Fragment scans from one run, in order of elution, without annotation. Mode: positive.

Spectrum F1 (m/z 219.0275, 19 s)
ions = {
    84.9599: 25,
    98.9755: 47,
    100.9912: 66,
    110.9754: 16,
    116.9861: 24,
    119.0019: 18,
    119.0191: 8,
    128.9862: 26,
    129.0034: 26,
    134.9968: 10,
    143.0197: 9,
    145.0176: 9,
    146.9966: 44,
    147.0141: 43,
    158.9973: 8,
    159.0145: 13,
    161.0489: 8,
    165.0073: 100,
    174.9917: 27,
    183.0178: 34,
    191.0229: 26,
    193.0021: 24
}

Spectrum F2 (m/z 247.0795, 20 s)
ions = {
    84.9599: 3,
    98.9754: 4,
    128.9860: 3,
    147.9701: 3,
    156.9749: 5,
    157.0471: 3,
    169.9834: 3,
    174.9757: 6,
    174.9917: 17,
    183.9807: 30,
    185.9785: 4,
    188.9557: 5,
    192.9861: 40,
    193.0025: 12,
    206.9664: 5,
    210.9860: 6,
    212.9836: 3,
    219.0182: 8,
    219.9914: 17,
    228.9971: 6,
    237.0285: 8,
    247.0794: 100
}

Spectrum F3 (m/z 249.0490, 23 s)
ions = {
    98.9755: 42,
    116.9860: 17,
    119.0191: 16,
    129.0034: 70,
    131.0018: 16,
    133.0173: 22,
    143.0191: 51,
    147.0140: 100,
    149.0124: 25,
    155.0191: 39,
    159.0141: 27,
    161.0297: 29,
    171.0140: 16,
    173.0297: 37,
    174.9917: 20,
    177.0247: 19,
    177.0436: 22,
    189.0245: 53,
    203.0227: 18,
    221.0336: 55,
    239.0437: 19,
    249.0464: 39
}

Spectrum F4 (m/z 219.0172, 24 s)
ions = {
    84.9599: 16,
    98.9755: 20,
    100.9912: 20,
    116.9860: 11,
    119.0017: 12,
    128.9860: 7,
    143.0381: 61,
    146.9967: 13,
    155.0380: 8,
    161.0488: 97,
    165.0073: 27,
    173.0133: 7,
    173.0488: 41,
    174.9917: 22,
    179.0592: 12,
    183.0177: 10,
    191.0231: 16,
    191.0594: 100,
    193.0022: 17,
    201.0074: 7,
    209.0699: 36,
    219.0189: 14
}

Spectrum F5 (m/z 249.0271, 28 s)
ions = {
    98.9755: 12,
    115.0068: 11,
    129.0034: 16,
    133.0173: 74,
    143.0190: 12,
    147.0140: 34,
    151.0278: 31,
    159.0332: 11,
    163.0280: 11,
    173.0121: 15,
    173.0295: 10,
    177.0074: 11,
    177.0434: 60,
    187.0283: 10,
    189.0069: 13,
    189.0245: 16,
    191.0231: 11,
    203.0229: 31,
    221.0335: 100,
    231.0177: 16,
    239.0438: 16,
    249.0247: 15
}

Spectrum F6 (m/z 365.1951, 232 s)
ions = {
    81.0702: 7,
    83.0494: 10,
    93.0701: 7,
    95.0493: 6,
    95.0857: 8,
    99.0442: 15,
    107.0857: 8,
    109.0651: 11,
    111.0805: 8,
    119.0857: 8,
    123.0419: 13,
    123.0806: 9,
    135.0806: 9,
    137.0963: 8,
    145.1013: 6,
    149.0580: 7,
    149.0966: 7,
    165.0910: 7,
    167.0689: 7,
    209.1147: 6,
    347.1846: 14,
    365.1936: 100
}

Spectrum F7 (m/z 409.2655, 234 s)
ions = {
    85.0650: 73,
    93.0700: 71,
    95.0493: 62,
    95.0857: 71,
    97.0649: 50,
    99.0442: 90,
    105.0698: 51,
    107.0857: 94,
    109.0649: 87,
    109.1013: 55,
    111.0805: 54,
    119.0857: 58,
    121.1011: 62,
    123.0804: 91,
    125.0961: 100,
    135.0808: 67,
    137.0963: 51,
    149.0962: 68,
    153.0917: 51,
    161.0966: 49,
    163.1120: 55,
    165.0913: 63
}

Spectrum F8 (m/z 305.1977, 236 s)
ions = {
    81.0702: 62,
    93.0701: 65,
    95.0492: 50,
    95.0856: 56,
    105.0699: 48,
    107.0857: 75,
    109.0650: 64,
    119.0858: 55,
    121.0651: 44,
    123.0806: 54,
    125.0961: 67,
    133.1014: 52,
    135.0805: 100,
    145.1011: 47,
    149.0966: 50,
    157.1014: 42,
    159.1172: 43,
    161.0962: 49,
    207.1382: 44,
    229.1431: 73,
    259.1707: 48,
    287.1643: 81
}

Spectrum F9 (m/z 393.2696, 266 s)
ions = {
    81.0702: 32,
    83.0494: 42,
    93.0700: 41,
    95.0856: 35,
    99.0441: 49,
    107.0857: 50,
    109.0650: 43,
    119.0856: 36,
    121.1012: 38,
    123.0806: 51,
    125.0962: 58,
    127.1119: 61,
    135.0804: 40,
    139.0755: 29,
    145.1012: 30,
    147.1172: 30,
    149.0963: 39,
    155.1069: 37,
    163.1121: 44,
    205.1229: 61,
    375.2544: 34,
    393.2649: 100
}

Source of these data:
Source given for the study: Homo sapiens
Mass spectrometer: Q Exactive
Study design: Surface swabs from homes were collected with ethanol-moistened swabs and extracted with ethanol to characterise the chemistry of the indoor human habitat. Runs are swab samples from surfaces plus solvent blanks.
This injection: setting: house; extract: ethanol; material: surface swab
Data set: Homechem LCMS data
MassIVE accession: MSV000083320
